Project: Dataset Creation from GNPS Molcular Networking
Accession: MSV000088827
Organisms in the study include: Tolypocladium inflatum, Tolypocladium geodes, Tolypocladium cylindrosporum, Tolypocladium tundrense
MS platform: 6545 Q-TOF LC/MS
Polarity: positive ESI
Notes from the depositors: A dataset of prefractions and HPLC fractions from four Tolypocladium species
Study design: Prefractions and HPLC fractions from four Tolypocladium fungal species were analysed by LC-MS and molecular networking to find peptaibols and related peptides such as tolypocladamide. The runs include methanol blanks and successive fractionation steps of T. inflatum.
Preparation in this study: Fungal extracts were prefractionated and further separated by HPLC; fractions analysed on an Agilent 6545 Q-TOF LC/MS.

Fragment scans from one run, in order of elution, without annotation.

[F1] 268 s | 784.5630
m/z: 110.0696 | I: 12;
m/z: 174.1622 | I: 15;
m/z: 215.1382 | I: 100;
m/z: 328.2250 | I: 21;
m/z: 398.2835 | I: 20;
m/z: 413.2798 | I: 16;
m/z: 441.3075 | I: 36;
m/z: 445.1720 | I: 11;
m/z: 457.3523 | I: 15;
m/z: 508.3458 | I: 12;
m/z: 526.3630 | I: 18;
m/z: 682.3522 | I: 21;
m/z: 685.3711 | I: 12;
m/z: 784.5629 | I: 69

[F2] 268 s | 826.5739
m/z: 227.1393 | I: 12;
m/z: 453.3122 | I: 25;
m/z: 538.3643 | I: 2;
m/z: 723.2097 | I: 15;
m/z: 752.5045 | I: 6;
m/z: 766.5005 | I: 4;
m/z: 769.6935 | I: 4;
m/z: 775.5859 | I: 8;
m/z: 808.7501 | I: 11;
m/z: 812.5894 | I: 4;
m/z: 816.3132 | I: 14;
m/z: 826.5736 | I: 100

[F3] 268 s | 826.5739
m/z: 340.2178 | I: 85;
m/z: 374.2661 | I: 28;
m/z: 397.2789 | I: 30;
m/z: 413.2885 | I: 29;
m/z: 453.3008 | I: 99;
m/z: 507.2797 | I: 52;
m/z: 534.2952 | I: 52;
m/z: 538.3535 | I: 100;
m/z: 538.3826 | I: 47;
m/z: 623.4117 | I: 24;
m/z: 726.3135 | I: 43;
m/z: 744.4081 | I: 26;
m/z: 808.5227 | I: 29;
m/z: 826.5677 | I: 85

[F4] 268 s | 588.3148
m/z: 131.0857 | I: 24;
m/z: 212.1245 | I: 10;
m/z: 217.1182 | I: 13;
m/z: 238.1311 | I: 13;
m/z: 246.1501 | I: 6;
m/z: 336.1998 | I: 22;
m/z: 476.3419 | I: 24;
m/z: 505.2753 | I: 17;
m/z: 517.2982 | I: 18;
m/z: 532.2317 | I: 20;
m/z: 563.0908 | I: 50;
m/z: 571.3026 | I: 13;
m/z: 572.3229 | I: 7;
m/z: 588.3132 | I: 100

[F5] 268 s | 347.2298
m/z: 90.9739 | I: 50;
m/z: 230.8835 | I: 28;
m/z: 244.8163 | I: 22;
m/z: 258.8273 | I: 52;
m/z: 258.8718 | I: 2;
m/z: 261.0532 | I: 54;
m/z: 302.8423 | I: 30;
m/z: 347.2328 | I: 100

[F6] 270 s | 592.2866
m/z: 380.8600 | I: 2;
m/z: 478.2905 | I: 9;
m/z: 506.2153 | I: 4;
m/z: 555.3161 | I: 1;
m/z: 577.2891 | I: 3;
m/z: 592.2872 | I: 100

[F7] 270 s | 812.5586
m/z: 84.0797 | I: 25;
m/z: 160.1415 | I: 13;
m/z: 161.1438 | I: 22;
m/z: 239.1376 | I: 63;
m/z: 257.1500 | I: 43;
m/z: 342.2327 | I: 29;
m/z: 370.2328 | I: 54;
m/z: 371.2289 | I: 20;
m/z: 483.3130 | I: 100;
m/z: 484.3209 | I: 23;
m/z: 500.0779 | I: 18;
m/z: 526.3657 | I: 18;
m/z: 568.3715 | I: 30;
m/z: 812.5571 | I: 85

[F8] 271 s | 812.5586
m/z: 86.0970 | I: 6;
m/z: 370.2363 | I: 3;
m/z: 483.3197 | I: 7;
m/z: 484.3215 | I: 3;
m/z: 568.3967 | I: 2;
m/z: 568.6062 | I: 2;
m/z: 569.3759 | I: 2;
m/z: 605.2147 | I: 3;
m/z: 695.4658 | I: 3;
m/z: 739.5025 | I: 5;
m/z: 786.5128 | I: 3;
m/z: 786.8792 | I: 5;
m/z: 792.3874 | I: 4;
m/z: 812.5589 | I: 100

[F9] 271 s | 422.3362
m/z: 101.0597 | I: 13;
m/z: 181.0297 | I: 3;
m/z: 360.1358 | I: 2;
m/z: 377.2767 | I: 3;
m/z: 378.2770 | I: 7;
m/z: 404.3327 | I: 5;
m/z: 422.3353 | I: 100

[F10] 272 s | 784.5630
m/z: 174.1620 | I: 5;
m/z: 187.1399 | I: 3;
m/z: 259.2120 | I: 2;
m/z: 413.2788 | I: 4;
m/z: 547.3204 | I: 3;
m/z: 547.9947 | I: 1;
m/z: 685.4346 | I: 1;
m/z: 742.3486 | I: 2;
m/z: 784.5644 | I: 100

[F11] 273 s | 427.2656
m/z: 84.9586 | I: 31;
m/z: 86.0960 | I: 100;
m/z: 97.0997 | I: 10;
m/z: 114.0901 | I: 40;
m/z: 196.1205 | I: 8;
m/z: 209.1695 | I: 11;
m/z: 328.1820 | I: 3;
m/z: 343.1036 | I: 11;
m/z: 370.0288 | I: 2;
m/z: 380.2660 | I: 11;
m/z: 413.2982 | I: 29;
m/z: 427.2676 | I: 3

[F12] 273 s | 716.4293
m/z: 199.1299 | I: 7;
m/z: 413.2411 | I: 3;
m/z: 487.3542 | I: 1;
m/z: 573.3287 | I: 2;
m/z: 600.0765 | I: 2;
m/z: 601.0782 | I: 1;
m/z: 683.3981 | I: 2;
m/z: 693.9330 | I: 1;
m/z: 716.4292 | I: 100

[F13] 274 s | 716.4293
m/z: 248.1266 | I: 8;
m/z: 362.1570 | I: 9;
m/z: 448.2640 | I: 5;
m/z: 547.2311 | I: 6;
m/z: 561.3284 | I: 7;
m/z: 580.7092 | I: 10;
m/z: 589.3734 | I: 8;
m/z: 648.1754 | I: 13;
m/z: 650.2185 | I: 13;
m/z: 661.8682 | I: 11;
m/z: 686.2957 | I: 5;
m/z: 688.4407 | I: 9;
m/z: 698.4240 | I: 6;
m/z: 716.4323 | I: 100

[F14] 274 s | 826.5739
m/z: 58.0648 | I: 2;
m/z: 157.1335 | I: 1;
m/z: 239.1364 | I: 2;
m/z: 257.1482 | I: 2;
m/z: 312.2251 | I: 2;
m/z: 370.2355 | I: 2;
m/z: 483.3178 | I: 3;
m/z: 484.3209 | I: 1;
m/z: 568.3693 | I: 3;
m/z: 653.4147 | I: 1;
m/z: 781.5101 | I: 1;
m/z: 782.5205 | I: 1;
m/z: 790.6588 | I: 1;
m/z: 826.5750 | I: 100

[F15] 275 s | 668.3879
m/z: 86.0577 | I: 7;
m/z: 244.1911 | I: 1;
m/z: 361.2009 | I: 2;
m/z: 466.2763 | I: 3;
m/z: 484.2766 | I: 4;
m/z: 548.2886 | I: 3;
m/z: 552.2988 | I: 2;
m/z: 571.2845 | I: 5;
m/z: 597.2795 | I: 2;
m/z: 622.3273 | I: 1;
m/z: 624.3765 | I: 2;
m/z: 642.0037 | I: 1;
m/z: 652.3453 | I: 1;
m/z: 668.3879 | I: 100

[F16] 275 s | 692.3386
m/z: 252.1676 | I: 8;
m/z: 442.2997 | I: 2;
m/z: 463.2568 | I: 5;
m/z: 560.2817 | I: 1;
m/z: 657.3251 | I: 3;
m/z: 665.5751 | I: 5;
m/z: 667.4753 | I: 3;
m/z: 674.3259 | I: 4;
m/z: 692.3377 | I: 100

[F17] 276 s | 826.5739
m/z: 257.1480 | I: 1;
m/z: 258.1521 | I: 1;
m/z: 370.2329 | I: 2;
m/z: 483.3138 | I: 2;
m/z: 568.3702 | I: 2;
m/z: 826.5754 | I: 100

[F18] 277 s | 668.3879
m/z: 189.1088 | I: 4;
m/z: 214.1184 | I: 4;
m/z: 226.1206 | I: 2;
m/z: 274.1203 | I: 1;
m/z: 334.1711 | I: 4;
m/z: 402.2038 | I: 4;
m/z: 498.7668 | I: 7;
m/z: 565.3270 | I: 1;
m/z: 566.3024 | I: 2;
m/z: 583.3360 | I: 4;
m/z: 601.8281 | I: 4;
m/z: 605.9218 | I: 2;
m/z: 651.4048 | I: 2;
m/z: 668.3891 | I: 100

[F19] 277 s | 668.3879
m/z: 95.0483 | I: 25;
m/z: 114.1013 | I: 12;
m/z: 131.0835 | I: 13;
m/z: 188.1069 | I: 21;
m/z: 200.1079 | I: 21;
m/z: 211.1096 | I: 11;
m/z: 359.2180 | I: 11;
m/z: 378.1758 | I: 12;
m/z: 422.8317 | I: 11;
m/z: 565.3254 | I: 31;
m/z: 583.3354 | I: 20;
m/z: 586.2905 | I: 13;
m/z: 652.3469 | I: 19;
m/z: 668.3881 | I: 100

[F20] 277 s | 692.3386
m/z: 556.8535 | I: 5;
m/z: 591.2996 | I: 2;
m/z: 595.3778 | I: 4;
m/z: 651.1743 | I: 1;
m/z: 692.3366 | I: 100

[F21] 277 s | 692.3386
m/z: 89.0561 | I: 19;
m/z: 95.0489 | I: 4;
m/z: 135.0410 | I: 5;
m/z: 139.0710 | I: 7;
m/z: 250.1406 | I: 15;
m/z: 329.1701 | I: 10;
m/z: 427.1939 | I: 8;
m/z: 493.2408 | I: 6;
m/z: 521.2664 | I: 7;
m/z: 594.9198 | I: 5;
m/z: 607.2991 | I: 6;
m/z: 674.3290 | I: 6;
m/z: 674.3706 | I: 8;
m/z: 692.3405 | I: 100

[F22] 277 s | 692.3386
m/z: 112.0767 | I: 42;
m/z: 168.1536 | I: 46;
m/z: 173.0550 | I: 28;
m/z: 187.1114 | I: 16;
m/z: 243.1191 | I: 47;
m/z: 253.1072 | I: 64;
m/z: 284.1244 | I: 40;
m/z: 320.1427 | I: 100;
m/z: 434.2178 | I: 25;
m/z: 462.2242 | I: 24;
m/z: 675.3189 | I: 11;
m/z: 676.3395 | I: 25;
m/z: 677.3427 | I: 14;
m/z: 692.3433 | I: 21

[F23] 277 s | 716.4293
m/z: 204.1219 | I: 25;
m/z: 417.2421 | I: 16;
m/z: 688.0029 | I: 23;
m/z: 688.4230 | I: 30;
m/z: 716.4336 | I: 100

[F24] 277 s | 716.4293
m/z: 214.0872 | I: 15;
m/z: 219.0735 | I: 18;
m/z: 221.1511 | I: 6;
m/z: 259.1550 | I: 8;
m/z: 439.3402 | I: 11;
m/z: 505.2756 | I: 14;
m/z: 506.7374 | I: 7;
m/z: 565.3636 | I: 15;
m/z: 589.3600 | I: 25;
m/z: 635.7834 | I: 8;
m/z: 660.2385 | I: 22;
m/z: 688.4498 | I: 8;
m/z: 700.4424 | I: 11;
m/z: 716.4333 | I: 100

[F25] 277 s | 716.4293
m/z: 251.1354 | I: 55;
m/z: 274.1485 | I: 80;
m/z: 292.1627 | I: 47;
m/z: 389.2435 | I: 52;
m/z: 399.2357 | I: 75;
m/z: 403.2646 | I: 98;
m/z: 419.2606 | I: 78;
m/z: 436.2898 | I: 30;
m/z: 462.2628 | I: 58;
m/z: 475.2793 | I: 100;
m/z: 555.3817 | I: 31;
m/z: 576.2700 | I: 41;
m/z: 590.3629 | I: 31;
m/z: 702.4079 | I: 72

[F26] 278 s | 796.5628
m/z: 129.1034 | I: 3;
m/z: 227.1392 | I: 2;
m/z: 340.2316 | I: 2;
m/z: 454.3212 | I: 1;
m/z: 655.4733 | I: 2;
m/z: 753.1242 | I: 6;
m/z: 753.3817 | I: 2;
m/z: 796.5630 | I: 100

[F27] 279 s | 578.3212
m/z: 86.0596 | I: 14;
m/z: 89.0584 | I: 12;
m/z: 191.1304 | I: 5;
m/z: 193.0486 | I: 38;
m/z: 289.0032 | I: 12;
m/z: 475.2503 | I: 23;
m/z: 477.2519 | I: 27;
m/z: 491.2543 | I: 71;
m/z: 492.2610 | I: 6;
m/z: 492.8702 | I: 5;
m/z: 494.2488 | I: 5;
m/z: 508.3109 | I: 5;
m/z: 537.2532 | I: 20;
m/z: 578.3239 | I: 100

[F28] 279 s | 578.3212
m/z: 70.0667 | I: 38;
m/z: 117.1095 | I: 100;
m/z: 165.0087 | I: 45;
m/z: 239.1406 | I: 37;
m/z: 253.1560 | I: 37;
m/z: 284.1607 | I: 59;
m/z: 330.1993 | I: 51;
m/z: 350.2396 | I: 59;
m/z: 366.2111 | I: 55;
m/z: 475.2597 | I: 53;
m/z: 476.8820 | I: 42;
m/z: 491.2538 | I: 74;
m/z: 492.2552 | I: 77;
m/z: 493.2485 | I: 30

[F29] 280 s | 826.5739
m/z: 103.1236 | I: 3;
m/z: 171.1447 | I: 6;
m/z: 227.1028 | I: 3;
m/z: 257.1498 | I: 7;
m/z: 343.2378 | I: 2;
m/z: 370.2330 | I: 5;
m/z: 371.3608 | I: 3;
m/z: 483.3156 | I: 4;
m/z: 484.3209 | I: 2;
m/z: 538.3710 | I: 1;
m/z: 568.3717 | I: 1;
m/z: 781.8821 | I: 3;
m/z: 826.5753 | I: 100

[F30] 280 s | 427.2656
m/z: 74.0962 | I: 5;
m/z: 86.0948 | I: 64;
m/z: 98.0600 | I: 11;
m/z: 120.0457 | I: 77;
m/z: 226.1359 | I: 24;
m/z: 249.2025 | I: 68;
m/z: 253.1069 | I: 9;
m/z: 253.8478 | I: 10;
m/z: 269.1576 | I: 100;
m/z: 269.2049 | I: 3

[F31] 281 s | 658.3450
m/z: 99.0033 | I: 7;
m/z: 194.1288 | I: 9;
m/z: 242.1893 | I: 3;
m/z: 255.0955 | I: 8;
m/z: 339.1678 | I: 4;
m/z: 342.1452 | I: 6;
m/z: 443.2094 | I: 6;
m/z: 444.2305 | I: 4;
m/z: 445.2299 | I: 2;
m/z: 513.1140 | I: 4;
m/z: 633.2885 | I: 7;
m/z: 642.3285 | I: 3;
m/z: 652.3539 | I: 4;
m/z: 658.3459 | I: 100

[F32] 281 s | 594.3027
m/z: 89.0585 | I: 9;
m/z: 283.1572 | I: 5;
m/z: 312.2297 | I: 3;
m/z: 324.8964 | I: 5;
m/z: 344.1402 | I: 9;
m/z: 466.5661 | I: 11;
m/z: 508.2404 | I: 4;
m/z: 515.0411 | I: 3;
m/z: 550.2508 | I: 4;
m/z: 550.7318 | I: 10;
m/z: 576.2897 | I: 13;
m/z: 576.3286 | I: 5;
m/z: 594.3016 | I: 100

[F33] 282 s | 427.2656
m/z: 70.0638 | I: 3;
m/z: 118.0851 | I: 2;
m/z: 183.1107 | I: 5;
m/z: 184.0966 | I: 17;
m/z: 201.1228 | I: 10;
m/z: 231.1688 | I: 10;
m/z: 270.0544 | I: 3;
m/z: 324.8353 | I: 4;
m/z: 334.7169 | I: 4;
m/z: 427.2661 | I: 100

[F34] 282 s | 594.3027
m/z: 133.0875 | I: 7;
m/z: 226.1508 | I: 18;
m/z: 235.8842 | I: 5;
m/z: 253.1032 | I: 4;
m/z: 314.1208 | I: 10;
m/z: 324.1464 | I: 10;
m/z: 392.7888 | I: 12;
m/z: 572.2057 | I: 7;
m/z: 576.3027 | I: 3;
m/z: 594.3030 | I: 100

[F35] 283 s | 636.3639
m/z: 119.0477 | I: 10;
m/z: 186.0891 | I: 8;
m/z: 218.1240 | I: 16;
m/z: 230.1242 | I: 13;
m/z: 267.0942 | I: 5;
m/z: 382.2049 | I: 10;
m/z: 405.2089 | I: 5;
m/z: 447.2429 | I: 5;
m/z: 535.2899 | I: 5;
m/z: 554.3014 | I: 4;
m/z: 574.9524 | I: 21;
m/z: 618.3469 | I: 7;
m/z: 629.3694 | I: 20;
m/z: 636.3621 | I: 100

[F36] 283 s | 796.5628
m/z: 153.8623 | I: 5;
m/z: 227.1342 | I: 5;
m/z: 340.2198 | I: 4;
m/z: 399.3706 | I: 3;
m/z: 453.3023 | I: 4;
m/z: 466.2980 | I: 1;
m/z: 623.4026 | I: 3;
m/z: 696.3863 | I: 1;
m/z: 796.5630 | I: 100

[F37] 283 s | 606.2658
m/z: 90.9767 | I: 2;
m/z: 106.9635 | I: 2;
m/z: 171.1113 | I: 2;
m/z: 253.9937 | I: 1;
m/z: 515.2183 | I: 2;
m/z: 521.2269 | I: 5;
m/z: 572.2723 | I: 3;
m/z: 590.2751 | I: 2;
m/z: 606.2642 | I: 100

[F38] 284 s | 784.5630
m/z: 100.0753 | I: 4;
m/z: 187.1399 | I: 6;
m/z: 211.1383 | I: 6;
m/z: 215.1368 | I: 14;
m/z: 423.3037 | I: 4;
m/z: 611.4088 | I: 3;
m/z: 710.3368 | I: 6;
m/z: 767.4870 | I: 3;
m/z: 770.0995 | I: 2;
m/z: 784.5622 | I: 100

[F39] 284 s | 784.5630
m/z: 187.1466 | I: 21;
m/z: 215.1368 | I: 66;
m/z: 248.1230 | I: 20;
m/z: 256.1624 | I: 28;
m/z: 282.1748 | I: 21;
m/z: 328.2234 | I: 20;
m/z: 329.2307 | I: 18;
m/z: 441.3054 | I: 28;
m/z: 482.3320 | I: 20;
m/z: 526.3585 | I: 27;
m/z: 569.3263 | I: 15;
m/z: 611.4244 | I: 18;
m/z: 689.5718 | I: 16;
m/z: 784.5563 | I: 100

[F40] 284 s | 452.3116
m/z: 137.1180 | I: 10;
m/z: 143.1065 | I: 10;
m/z: 199.1799 | I: 12;
m/z: 227.1345 | I: 19;
m/z: 297.2219 | I: 7;
m/z: 301.2165 | I: 5;
m/z: 327.2304 | I: 1;
m/z: 341.2222 | I: 10;
m/z: 393.2846 | I: 18;
m/z: 406.2984 | I: 8;
m/z: 435.2995 | I: 8;
m/z: 452.3112 | I: 100

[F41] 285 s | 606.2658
m/z: 86.0945 | I: 23;
m/z: 89.0583 | I: 14;
m/z: 170.0208 | I: 12;
m/z: 215.9256 | I: 8;
m/z: 253.1015 | I: 20;
m/z: 279.1184 | I: 11;
m/z: 370.1924 | I: 13;
m/z: 400.0301 | I: 11;
m/z: 439.2106 | I: 9;
m/z: 442.7558 | I: 15;
m/z: 448.1692 | I: 10;
m/z: 588.2565 | I: 15;
m/z: 590.2617 | I: 8;
m/z: 606.2646 | I: 100

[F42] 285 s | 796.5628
m/z: 295.1982 | I: 10;
m/z: 340.2231 | I: 13;
m/z: 393.1675 | I: 2;
m/z: 452.2902 | I: 2;
m/z: 685.4164 | I: 12;
m/z: 732.9019 | I: 9;
m/z: 733.3464 | I: 9;
m/z: 746.2659 | I: 5;
m/z: 750.8293 | I: 7;
m/z: 754.3853 | I: 6;
m/z: 780.5292 | I: 7;
m/z: 787.8775 | I: 4;
m/z: 796.5626 | I: 100

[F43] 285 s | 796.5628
m/z: 59.0472 | I: 30;
m/z: 143.1156 | I: 40;
m/z: 186.1054 | I: 36;
m/z: 211.1138 | I: 100;
m/z: 213.1154 | I: 20;
m/z: 340.2199 | I: 77;
m/z: 453.3048 | I: 26;
m/z: 454.3058 | I: 67;
m/z: 538.3497 | I: 36;
m/z: 560.3018 | I: 42;
m/z: 571.2455 | I: 41;
m/z: 623.4063 | I: 26;
m/z: 753.3774 | I: 22;
m/z: 796.5649 | I: 42

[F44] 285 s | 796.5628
m/z: 86.0947 | I: 16;
m/z: 100.0745 | I: 16;
m/z: 102.0904 | I: 10;
m/z: 112.0738 | I: 12;
m/z: 172.1510 | I: 10;
m/z: 187.1485 | I: 20;
m/z: 197.0922 | I: 12;
m/z: 198.1847 | I: 19;
m/z: 211.1109 | I: 14;
m/z: 227.1377 | I: 100;
m/z: 228.1406 | I: 19;
m/z: 340.2245 | I: 27;
m/z: 345.1481 | I: 12;
m/z: 697.4520 | I: 11

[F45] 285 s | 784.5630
m/z: 58.0667 | I: 2;
m/z: 259.2185 | I: 2;
m/z: 312.1177 | I: 9;
m/z: 351.2516 | I: 3;
m/z: 446.1549 | I: 3;
m/z: 508.3423 | I: 6;
m/z: 639.3995 | I: 3;
m/z: 686.3732 | I: 5;
m/z: 739.5004 | I: 7;
m/z: 740.2350 | I: 1;
m/z: 753.2205 | I: 6;
m/z: 769.2527 | I: 5;
m/z: 776.2536 | I: 2;
m/z: 784.5659 | I: 100

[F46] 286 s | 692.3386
m/z: 425.2728 | I: 9;
m/z: 605.2967 | I: 8;
m/z: 607.2949 | I: 2;
m/z: 674.3428 | I: 3;
m/z: 674.3803 | I: 2;
m/z: 677.3771 | I: 3;
m/z: 689.6625 | I: 4;
m/z: 690.2317 | I: 13;
m/z: 692.3397 | I: 100

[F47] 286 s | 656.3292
m/z: 472.1096 | I: 7;
m/z: 501.2202 | I: 5;
m/z: 543.3599 | I: 5;
m/z: 650.6109 | I: 16;
m/z: 656.3286 | I: 100

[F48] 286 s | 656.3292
m/z: 268.1418 | I: 29;
m/z: 292.1141 | I: 27;
m/z: 308.1331 | I: 71;
m/z: 325.1671 | I: 13;
m/z: 337.1501 | I: 28;
m/z: 390.0180 | I: 15;
m/z: 513.2639 | I: 7;
m/z: 539.2565 | I: 19;
m/z: 573.2701 | I: 12;
m/z: 629.3953 | I: 11;
m/z: 638.3243 | I: 23;
m/z: 639.4799 | I: 27;
m/z: 640.3987 | I: 13;
m/z: 656.3288 | I: 100

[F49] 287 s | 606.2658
m/z: 214.1747 | I: 7;
m/z: 271.0569 | I: 4;
m/z: 307.1125 | I: 9;
m/z: 405.1801 | I: 2;
m/z: 449.1686 | I: 1;
m/z: 551.9975 | I: 3;
m/z: 564.2399 | I: 9;
m/z: 578.3497 | I: 3;
m/z: 589.2577 | I: 1;
m/z: 598.2823 | I: 4;
m/z: 599.3118 | I: 5;
m/z: 606.2659 | I: 100

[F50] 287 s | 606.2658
m/z: 113.1072 | I: 37;
m/z: 171.0304 | I: 33;
m/z: 173.0576 | I: 100;
m/z: 199.1346 | I: 17;
m/z: 238.7696 | I: 13;
m/z: 280.1239 | I: 18;
m/z: 293.1705 | I: 21;
m/z: 323.1795 | I: 46;
m/z: 343.1490 | I: 52;
m/z: 373.1570 | I: 33;
m/z: 416.1358 | I: 22;
m/z: 417.1570 | I: 33;
m/z: 453.3478 | I: 26;
m/z: 489.2049 | I: 14

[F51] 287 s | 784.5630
m/z: 157.1319 | I: 2;
m/z: 215.1321 | I: 9;
m/z: 294.1902 | I: 2;
m/z: 300.1936 | I: 5;
m/z: 744.3314 | I: 3;
m/z: 748.3827 | I: 3;
m/z: 782.1805 | I: 3;
m/z: 784.5595 | I: 100

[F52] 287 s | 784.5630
m/z: 112.0760 | I: 20;
m/z: 187.1427 | I: 23;
m/z: 215.1358 | I: 31;
m/z: 311.2426 | I: 21;
m/z: 328.2209 | I: 27;
m/z: 345.2623 | I: 8;
m/z: 372.1795 | I: 20;
m/z: 441.3026 | I: 51;
m/z: 457.3452 | I: 25;
m/z: 508.3491 | I: 12;
m/z: 526.3614 | I: 31;
m/z: 607.7872 | I: 10;
m/z: 611.4111 | I: 16;
m/z: 784.5651 | I: 100

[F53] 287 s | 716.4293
m/z: 135.0789 | I: 8;
m/z: 251.0755 | I: 4;
m/z: 348.1997 | I: 7;
m/z: 351.7198 | I: 1;
m/z: 486.3517 | I: 6;
m/z: 609.2787 | I: 4;
m/z: 629.2939 | I: 6;
m/z: 650.4084 | I: 1;
m/z: 652.2823 | I: 2;
m/z: 681.4229 | I: 8;
m/z: 716.4312 | I: 100

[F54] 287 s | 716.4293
m/z: 123.0414 | I: 32;
m/z: 171.1124 | I: 50;
m/z: 244.1091 | I: 29;
m/z: 248.0993 | I: 38;
m/z: 274.1481 | I: 34;
m/z: 374.2250 | I: 32;
m/z: 419.2590 | I: 48;
m/z: 420.2637 | I: 49;
m/z: 431.2578 | I: 35;
m/z: 449.2602 | I: 47;
m/z: 465.2861 | I: 38;
m/z: 519.2850 | I: 41;
m/z: 589.3642 | I: 100;
m/z: 716.4293 | I: 58

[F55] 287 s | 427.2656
m/z: 70.0642 | I: 13;
m/z: 85.0749 | I: 11;
m/z: 90.9765 | I: 11;
m/z: 184.0957 | I: 5;
m/z: 201.1245 | I: 5;
m/z: 214.9144 | I: 6;
m/z: 397.8254 | I: 1;
m/z: 401.2774 | I: 3;
m/z: 422.1826 | I: 10;
m/z: 427.2665 | I: 100

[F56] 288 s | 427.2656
m/z: 68.0539 | I: 5;
m/z: 72.0793 | I: 12;
m/z: 99.0443 | I: 20;
m/z: 155.0877 | I: 12;
m/z: 184.0957 | I: 100;
m/z: 230.1000 | I: 45;
m/z: 285.7762 | I: 6

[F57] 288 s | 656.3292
m/z: 328.2195 | I: 25;
m/z: 459.6742 | I: 20;
m/z: 531.9882 | I: 12;
m/z: 612.7674 | I: 29;
m/z: 638.3688 | I: 6;
m/z: 656.3317 | I: 100

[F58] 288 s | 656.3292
m/z: 86.0975 | I: 39;
m/z: 105.0707 | I: 16;
m/z: 199.1427 | I: 8;
m/z: 252.1131 | I: 47;
m/z: 275.1325 | I: 21;
m/z: 281.1365 | I: 39;
m/z: 287.1289 | I: 57;
m/z: 288.1365 | I: 64;
m/z: 346.2068 | I: 56;
m/z: 385.1877 | I: 60;
m/z: 401.2072 | I: 62;
m/z: 408.8048 | I: 53;
m/z: 443.2089 | I: 100;
m/z: 516.2857 | I: 34

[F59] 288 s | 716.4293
m/z: 189.1374 | I: 1;
m/z: 419.2578 | I: 4;
m/z: 446.2723 | I: 2;
m/z: 457.3445 | I: 2;
m/z: 503.2779 | I: 1;
m/z: 581.8134 | I: 3;
m/z: 589.3732 | I: 2;
m/z: 631.3056 | I: 1;
m/z: 637.3622 | I: 5;
m/z: 644.1436 | I: 1;
m/z: 658.6520 | I: 2;
m/z: 683.4144 | I: 2;
m/z: 685.8042 | I: 1;
m/z: 716.4286 | I: 100

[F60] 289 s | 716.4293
m/z: 107.0850 | I: 19;
m/z: 213.0872 | I: 26;
m/z: 238.1371 | I: 37;
m/z: 276.1669 | I: 31;
m/z: 419.2616 | I: 100;
m/z: 420.2658 | I: 50;
m/z: 447.2574 | I: 23;
m/z: 453.7996 | I: 24;
m/z: 464.2896 | I: 33;
m/z: 484.2466 | I: 21;
m/z: 490.2988 | I: 26;
m/z: 589.3704 | I: 43;
m/z: 633.2993 | I: 20;
m/z: 716.4283 | I: 40
